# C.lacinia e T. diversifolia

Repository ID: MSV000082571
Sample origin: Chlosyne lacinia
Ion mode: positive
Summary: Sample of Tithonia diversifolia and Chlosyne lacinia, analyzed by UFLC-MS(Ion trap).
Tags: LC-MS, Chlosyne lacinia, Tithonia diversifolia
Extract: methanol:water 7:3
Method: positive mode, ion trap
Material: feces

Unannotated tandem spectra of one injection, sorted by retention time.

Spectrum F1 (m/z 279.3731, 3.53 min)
(149.099 9999)
(219.150 7157)
(205.131 6083)
(261.175 1991)
(243.163 1319)
(233.177 1152)
(223.201 789)
(201.119 739)

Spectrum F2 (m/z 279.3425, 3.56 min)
(149.137 9999)
(219.129 5004)
(205.177 3679)
(201.168 2103)
(261.148 941)
(233.226 890)
(243.171 887)
(223.133 743)
(159.178 663)
(203.079 646)

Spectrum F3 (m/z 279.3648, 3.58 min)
(149.123 9999)
(219.166 3962)
(205.124 3484)
(261.141 2140)
(243.137 973)
(223.180 715)
(201.075 586)

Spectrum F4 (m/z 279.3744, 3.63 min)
(149.126 9999)
(219.135 6650)
(205.139 4982)
(261.195 3025)
(243.175 1529)
(201.186 1190)
(223.146 819)
(215.194 584)
(173.103 551)
(179.117 424)

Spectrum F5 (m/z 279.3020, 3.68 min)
(219.119 9999)
(149.093 9164)
(205.147 3603)
(201.059 1388)
(261.102 1061)
(203.130 867)
(243.131 795)
(215.258 715)
(233.196 685)
(251.305 488)
(217.070 448)
(143.180 430)

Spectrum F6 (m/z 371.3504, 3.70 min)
(129.153 9999)
(259.251 3110)
(111.118 2798)
(355.062 2272)
(353.287 916)
(241.275 746)
(209.262 713)
(225.211 550)
(240.979 426)

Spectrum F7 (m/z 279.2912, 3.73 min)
(149.112 9999)
(219.127 5454)
(205.142 3103)
(201.162 1557)
(243.135 844)
(261.212 834)

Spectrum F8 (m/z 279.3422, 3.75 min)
(149.114 9999)
(219.154 7904)
(205.188 3457)
(220.077 558)
(261.200 479)

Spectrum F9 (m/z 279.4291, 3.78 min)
(149.145 9999)
(219.103 8119)
(205.096 5112)
(261.112 1286)
(201.134 757)

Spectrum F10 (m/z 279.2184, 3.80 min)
(149.124 9999)
(219.098 7729)
(205.145 2724)
(261.182 2429)
(201.069 1474)
(222.999 955)

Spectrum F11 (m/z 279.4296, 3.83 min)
(219.132 9999)
(149.125 8407)
(205.130 4858)
(261.154 2654)
(201.104 1362)
(243.113 1062)
(191.149 810)
(167.197 454)

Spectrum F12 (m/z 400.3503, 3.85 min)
(311.154 9999)
(354.231 2218)
(336.179 1959)
(382.229 1639)
(313.133 895)
(319.182 893)
(293.090 730)
(383.208 721)
(261.154 709)
(279.190 677)
(203.173 673)
(189.209 475)
(337.188 431)

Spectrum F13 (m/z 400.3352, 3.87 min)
(311.164 9999)
(354.241 2588)
(279.202 1706)
(336.157 1682)
(293.158 1272)
(261.165 942)
(337.230 487)
(383.180 477)
(313.210 434)

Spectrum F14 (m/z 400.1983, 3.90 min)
(311.158 9999)
(354.192 2197)
(293.128 1412)
(336.170 1172)
(279.224 1159)
(203.177 794)
(382.248 563)
(261.148 547)
(383.147 444)
(313.169 433)

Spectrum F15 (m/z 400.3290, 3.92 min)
(311.182 9999)
(354.210 3313)
(293.189 1604)
(336.170 1487)
(279.154 1221)
(189.176 701)
(261.088 590)
(313.197 557)
(301.148 551)
(203.173 499)
(383.159 454)
(312.144 406)

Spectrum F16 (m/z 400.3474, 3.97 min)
(311.151 9999)
(354.226 2790)
(336.192 2693)
(293.127 1249)
(313.223 1063)
(279.162 532)

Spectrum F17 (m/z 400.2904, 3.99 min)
(311.156 9999)
(354.221 2272)
(279.163 1474)
(336.194 903)
(293.171 583)
(313.183 542)
(261.136 500)
(383.082 439)
(319.175 433)
(203.141 424)

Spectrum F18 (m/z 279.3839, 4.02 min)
(149.118 9999)
(219.128 8612)
(205.121 5131)
(201.105 1676)
(223.218 641)
(217.117 558)
(233.242 536)
(261.233 520)
(215.179 452)

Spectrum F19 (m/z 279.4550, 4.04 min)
(149.146 9999)
(219.117 8686)
(205.117 4184)
(201.199 1991)
(223.142 858)
(261.086 443)

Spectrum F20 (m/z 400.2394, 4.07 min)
(311.181 9999)
(354.191 3288)
(336.196 2287)
(293.135 1533)
(279.214 907)
(382.200 628)
(215.228 615)
(243.115 561)
(295.121 479)
(319.094 446)

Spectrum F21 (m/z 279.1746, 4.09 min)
(149.137 9999)
(219.107 7475)
(205.114 4011)
(261.139 1554)
(201.113 1144)
(204.831 1048)
(191.157 805)

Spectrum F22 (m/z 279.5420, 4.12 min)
(149.120 9999)
(219.134 6972)
(205.087 5898)
(201.165 792)
(261.107 605)
(167.107 532)
(223.196 480)
(191.095 478)

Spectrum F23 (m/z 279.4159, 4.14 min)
(149.105 9999)
(219.131 6230)
(205.149 3088)
(201.090 846)

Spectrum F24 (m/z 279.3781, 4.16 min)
(149.103 9999)
(219.134 4209)
(205.142 3891)
(201.151 566)
(179.114 443)
(223.179 431)

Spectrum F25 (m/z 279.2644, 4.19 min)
(149.122 9999)
(219.150 6620)
(205.104 4484)
(223.178 919)
(261.197 820)
(204.770 742)
(120.023 601)
(200.941 420)
(179.167 413)

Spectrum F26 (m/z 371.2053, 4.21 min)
(147.153 9999)
(259.196 3979)
(241.249 3496)
(355.133 2739)
(352.977 1052)
(353.167 981)
(281.148 848)
(264.288 607)
(282.216 584)
(223.242 559)
(319.148 542)
(263.172 538)
(315.273 467)

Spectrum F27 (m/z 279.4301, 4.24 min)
(149.102 9999)
(219.151 6547)
(205.130 4826)
(201.124 1903)
(261.176 1218)
(223.132 923)
(233.260 403)

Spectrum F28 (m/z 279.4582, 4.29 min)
(149.144 9999)
(219.123 9071)
(205.156 3755)
(201.163 2159)
(261.160 1102)
(223.124 466)
(233.196 454)
(203.086 407)

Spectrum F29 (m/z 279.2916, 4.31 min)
(149.098 9999)
(205.092 4816)
(219.138 3769)
(261.197 1385)
(201.126 1039)
(173.148 1030)
(223.200 888)
(233.242 803)
(205.221 499)
(139.148 410)

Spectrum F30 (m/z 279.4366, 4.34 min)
(149.081 9999)
(219.128 8080)
(205.115 5014)
(201.126 2668)
(261.211 1661)
(217.133 1319)
(243.182 865)
(147.179 412)
